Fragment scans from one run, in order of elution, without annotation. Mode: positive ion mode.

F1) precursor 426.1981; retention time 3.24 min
134.071:92 180.076:999 181.079:86
213.119:49 293.160:125 321.157:174
322.161:82 389.176:43 390.168:56
426.199:281

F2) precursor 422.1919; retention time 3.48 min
114.054:54 116.074:72 120.082:126
130.067:85 132.085:46 156.077:61
162.092:83 186.085:58 198.092:74
210.089:58 213.124:111 228.098:94
229.107:46 244.093:58 246.109:98
248.136:57 256.088:95 263.140:114
264.122:455 282.132:83 341.147:136
371.156:49 389.169:999 390.171:71
407.180:445

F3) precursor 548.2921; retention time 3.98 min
136.075:81 169.128:101 213.122:999
214.118:54 249.163:77 277.155:67
326.208:213 410.221:158 410.724:155
411.216:77 448.205:76 522.259:80
534.290:725 535.293:239 548.293:116

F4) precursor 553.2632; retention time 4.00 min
116.069:90 181.097:54 183.153:42
191.113:46 209.094:45 211.143:44
213.123:999 214.126:93 231.075:73
235.105:126 316.158:60 326.206:240
327.210:81 344.160:86 362.167:208
397.222:40 420.230:36 459.221:776
460.219:72 512.284:90 528.281:91
534.291:953 535.292:241 536.295:97

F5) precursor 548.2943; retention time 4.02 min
116.072:97 137.076:73 181.099:100
183.148:51 213.123:919 214.123:67
249.160:120 277.150:84 326.205:144
327.218:58 410.221:178 410.719:64
534.293:999 535.296:122 548.294:83

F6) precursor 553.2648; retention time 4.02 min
116.070:54 138.052:42 181.098:51
183.147:84 209.092:93 211.145:55
213.123:999 214.126:148 215.126:57
231.075:40 235.109:95 249.086:52
251.135:56 316.164:136 326.205:168
327.219:70 344.159:100 348.186:57
362.167:145 363.175:50 419.223:37
420.233:60 441.204:50 443.226:95
445.244:50 459.222:972 460.225:136
512.288:54 528.261:59 534.291:816
535.295:278 536.292:82 538.266:37
551.744:37 553.259:68

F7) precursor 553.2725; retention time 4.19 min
116.068:195 183.147:179 213.123:999
214.124:149 235.105:195 316.159:186
326.204:537 327.214:145 362.165:216
419.227:138 459.221:914 460.224:149
534.287:740 535.292:542 536.299:140

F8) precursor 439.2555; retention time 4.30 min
116.069:999 117.072:81 129.066:94
197.128:280 215.138:285 216.143:65
296.195:98 297.198:49 298.204:56
324.191:174 325.197:51 439.252:125

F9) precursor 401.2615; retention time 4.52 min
102.066:153 124.080:81 131.073:85
133.086:449 134.089:74 144.073:65
146.094:151 155.099:218 165.065:91
175.095:73 177.112:850 178.115:61
188.102:72 199.124:634 210.116:62
221.138:469 222.138:72 236.034:113
243.150:289 244.155:61 265.165:183
276.156:58 287.176:82 287.682:78
309.188:69 340.206:90 362.226:261
384.236:999 384.736:605 385.236:176
392.747:482 393.246:138 393.748:135
395.222:191

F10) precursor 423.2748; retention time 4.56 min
102.066:61 124.079:45 131.069:47
133.085:489 146.093:31 155.100:62
166.091:39 177.112:440 178.116:45
188.101:64 199.124:246 210.117:34
219.120:31 221.137:360 222.139:34
232.131:47 243.150:239 265.163:186
287.177:89 309.189:107 353.217:81
362.224:58 384.236:99 397.246:53
406.249:999 406.751:386 407.250:112
414.761:521 415.263:186 415.766:80
416.271:50 417.239:53 423.272:48

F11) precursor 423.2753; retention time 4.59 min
102.068:92 124.081:77 133.086:424
155.097:117 177.111:328 188.102:51
199.124:231 200.128:41 210.120:55
219.126:55 221.137:198 243.150:283
252.168:37 265.163:127 287.174:36
296.200:46 309.188:75 310.187:44
331.204:45 353.217:40 362.223:46
384.234:81 384.736:44 406.248:999
406.749:362 407.251:81 414.761:509
415.261:165 415.764:79 416.254:47
417.237:71 423.276:46

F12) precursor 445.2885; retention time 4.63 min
102.067:191 124.078:37 133.086:409
155.098:118 166.089:46 175.096:59
177.112:443 199.124:195 210.117:45
221.138:372 243.151:225 252.170:46
254.141:35 265.165:154 274.177:50
283.171:57 287.177:70 309.192:46
317.703:37 353.217:94 384.235:48
397.246:47 406.243:54 414.754:40
415.257:52 428.262:999 428.762:443
429.261:134 436.775:765 437.276:398
437.775:137 439.250:158 445.290:79

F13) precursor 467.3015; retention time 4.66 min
102.068:108 124.076:73 133.085:532
155.097:58 164.110:68 166.094:49
175.100:64 177.111:381 188.098:49
199.124:154 208.141:57 213.123:47
221.138:419 222.139:47 230.149:52
243.151:237 252.164:61 265.165:149
266.168:58 274.182:50 287.177:134
296.192:73 309.187:77 339.719:48
406.251:96 406.751:69 428.265:97
450.272:549 450.776:107 451.275:113
458.787:999 459.289:422 459.791:95
460.295:74 461.267:154 467.301:197

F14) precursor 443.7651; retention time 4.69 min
102.064:83 124.077:83 133.085:788
134.085:54 155.098:244 165.012:74
177.113:313 178.111:55 199.127:254
205.072:74 221.137:371 243.152:195
265.165:192 287.173:74 296.192:69
384.236:92 406.252:55 414.762:90
428.264:539 428.763:320 429.262:151
429.759:64 436.773:999 437.274:205
437.778:145 438.274:78

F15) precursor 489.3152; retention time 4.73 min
102.067:122 124.080:64 133.085:483
155.097:57 177.111:261 199.124:77
221.137:221 243.150:125 252.163:39
265.164:85 274.177:33 287.177:31
295.691:61 309.191:42 353.214:50
436.772:35 458.786:48 472.287:458
472.789:220 473.289:69 480.800:999
481.303:532 481.805:160 482.303:62
483.278:130 483.780:39 489.313:231

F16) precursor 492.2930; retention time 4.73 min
102.067:142 124.079:94 133.085:522
134.087:75 155.097:76 166.089:62
177.112:375 178.115:75 188.101:107
199.123:117 221.137:213 222.141:61
230.152:69 232.125:118 243.150:129
252.164:79 265.164:152 274.176:59
287.180:52 295.688:67 309.188:82
353.214:70 472.289:294 472.789:285
473.285:98 480.800:737 481.302:999
481.803:389 482.303:122 483.279:340
483.783:144 484.284:51 489.316:96
489.814:168 490.317:58 492.290:74

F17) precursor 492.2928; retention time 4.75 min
102.067:179 124.080:96 133.085:774
134.086:67 155.097:186 166.089:72
177.111:425 188.104:64 199.125:183
208.136:76 210.114:136 221.137:315
232.127:75 243.150:111 265.163:164
287.176:100 295.688:147 309.187:91
353.215:107 397.247:78 472.286:434
472.787:325 473.290:109 473.787:70
480.801:639 481.302:999 481.806:346
482.306:151 483.278:361 483.780:178
484.277:96 489.312:184 489.816:319
490.316:70 492.298:98

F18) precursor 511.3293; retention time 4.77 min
102.067:141 124.079:75 133.086:454
134.089:37 146.092:32 155.101:37
177.112:279 199.125:75 221.138:195
230.152:51 243.151:115 265.163:108
295.690:48 296.190:30 309.190:54
317.705:37 339.717:31 353.216:51
397.245:34 480.799:45 494.299:320
494.803:171 495.304:49 502.814:999
503.315:628 503.815:165 504.323:61
505.292:133 505.789:35 511.328:383

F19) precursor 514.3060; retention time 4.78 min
102.067:87 124.079:52 133.085:447
134.088:70 155.098:99 177.112:401
178.114:68 199.122:135 221.137:322
222.141:55 230.153:63 232.130:46
243.151:194 252.164:94 265.163:56
266.167:48 276.155:59 309.190:81
317.706:47 353.221:64 397.237:45
481.308:47 494.301:244 494.800:256
495.302:105 502.814:727 503.316:999
503.817:304 504.320:106 505.288:203
505.794:93 506.295:50 511.324:209
511.828:400 512.329:215 514.305:68

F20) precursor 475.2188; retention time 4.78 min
103.043:43 130.064:240 133.084:50
144.077:57 146.063:54 156.083:53
183.091:492 184.075:316 185.077:56
188.069:172 211.087:58 213.122:46
229.097:999 229.155:90 230.100:200
257.090:103 279.146:54 342.182:69
370.175:120 402.194:50 475.221:178

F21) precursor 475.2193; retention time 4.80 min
130.064:57 146.059:67 156.078:99
183.092:445 184.075:439 185.078:54
188.070:68 213.117:61 229.097:999
229.152:58 230.100:169 231.116:43
297.158:47 342.182:103 370.172:110
475.220:164

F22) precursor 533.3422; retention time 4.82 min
102.067:100 124.080:64 133.085:350
134.088:31 177.112:155 199.123:36
221.137:112 243.150:67 265.163:56
295.690:48 516.312:169 516.814:103
517.314:42 524.828:999 525.330:482
525.833:156 526.330:53 527.305:74
527.807:42 533.342:387

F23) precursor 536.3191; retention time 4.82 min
102.066:165 124.078:97 133.086:632
134.088:80 155.099:85 175.098:54
177.112:456 178.115:52 199.125:128
221.137:265 230.152:56 232.128:55
243.151:110 252.165:120 254.141:62
265.163:137 283.170:59 295.690:78
296.688:63 309.189:73 353.216:56
472.787:52 516.311:199 516.816:309
517.315:125 524.829:960 525.328:999
525.829:566 526.332:147 527.303:235
527.805:159 528.310:69 533.340:467
533.843:735 534.340:275 536.318:159

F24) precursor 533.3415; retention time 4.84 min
102.066:83 111.072:56 124.079:143
133.086:519 146.093:54 155.098:48
159.101:36 177.112:306 199.122:39
221.138:105 230.153:34 243.151:108
265.165:84 295.690:74 296.191:33
309.188:58 339.717:33 353.213:31
480.802:46 502.809:36 516.315:225
516.815:109 517.318:35 524.827:999
525.329:655 525.829:284 526.329:93
526.834:33 527.304:67 527.803:73
533.341:536

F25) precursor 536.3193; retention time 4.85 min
102.067:119 133.085:518 134.089:45
144.073:66 166.087:69 177.111:364
178.114:114 188.103:65 199.122:136
221.137:196 230.152:50 243.150:78
252.165:49 265.165:105 276.161:50
287.176:42 295.686:48 317.699:47
353.220:59 391.199:45 502.810:57
516.314:182 516.815:158 517.317:76
524.827:766 525.331:999 525.828:308
526.329:137 527.304:207 527.808:176
528.308:66 528.804:40 533.339:311
533.840:638 534.341:235 536.318:136

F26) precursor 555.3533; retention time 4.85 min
102.069:92 111.073:72 117.090:39
124.080:121 133.085:285 134.090:61
146.093:45 177.112:309 178.116:45
221.138:128 227.179:42 229.156:99
230.157:70 243.147:68 252.165:50
265.164:62 266.169:43 274.177:42
295.690:65 309.187:50 317.700:74
339.712:53 353.214:44 397.249:46
503.313:74 524.839:44 538.327:182
538.831:129 539.335:77 546.841:999
547.340:720 547.842:195 548.339:52
549.320:81 549.813:41 555.353:961

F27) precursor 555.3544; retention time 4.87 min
102.067:137 111.072:33 124.080:126
131.070:31 133.085:554 146.092:40
155.097:81 177.111:234 178.116:34
199.123:57 221.138:164 243.151:57
265.163:54 295.692:60 339.716:32
538.324:167 538.827:98 546.839:999
547.340:678 547.839:185 548.346:60
549.318:72 555.353:867

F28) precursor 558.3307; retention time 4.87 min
102.066:261 124.079:161 131.070:90
133.085:999 134.088:88 146.093:95
155.097:72 175.096:54 177.112:352
178.114:50 199.124:93 221.137:198
222.140:45 243.148:55 265.164:154
274.179:46 295.688:73 309.191:58
317.705:74 318.206:56 353.214:55
524.824:46 538.324:122 538.830:146
539.327:113 546.839:734 547.339:755
547.843:553 548.341:144 549.314:184
549.821:116 555.352:426 555.854:633
556.355:432 558.329:141

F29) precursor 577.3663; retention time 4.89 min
102.066:168 111.072:53 115.074:43
117.090:44 124.080:107 131.068:43
133.085:434 134.090:68 144.077:37
146.092:104 155.098:102 161.120:36
177.112:319 199.122:62 221.139:74
230.150:66 243.152:46 265.166:56
274.182:35 287.177:31 295.689:57
296.193:51 309.190:64 362.234:45
375.727:32 397.238:51 471.790:31
560.335:143 560.836:80 568.852:999
569.356:686 569.852:178 570.354:54
571.325:60 571.829:45 577.367:959

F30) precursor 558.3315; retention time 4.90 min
102.067:115 117.090:64 124.080:100
133.085:491 144.075:66 146.094:70
155.098:142 166.086:57 177.111:262
178.116:57 199.124:129 221.137:296
243.151:91 252.163:51 265.164:141
274.175:64 295.689:51 309.192:75
317.713:65 441.263:44 504.296:44
538.323:231 538.831:129 539.327:106
546.839:999 547.341:766 547.844:437
548.342:133 549.316:130 549.818:83
550.318:67 555.351:481 555.853:620
556.355:363 558.332:139

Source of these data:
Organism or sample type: Homo sapiens
Instrument: maXis
Study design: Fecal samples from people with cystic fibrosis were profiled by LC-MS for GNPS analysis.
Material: feces
Clinical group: cystic fibrosis
Project: CF Fecal study
Tags: cystic fibrosis, fecal
MassIVE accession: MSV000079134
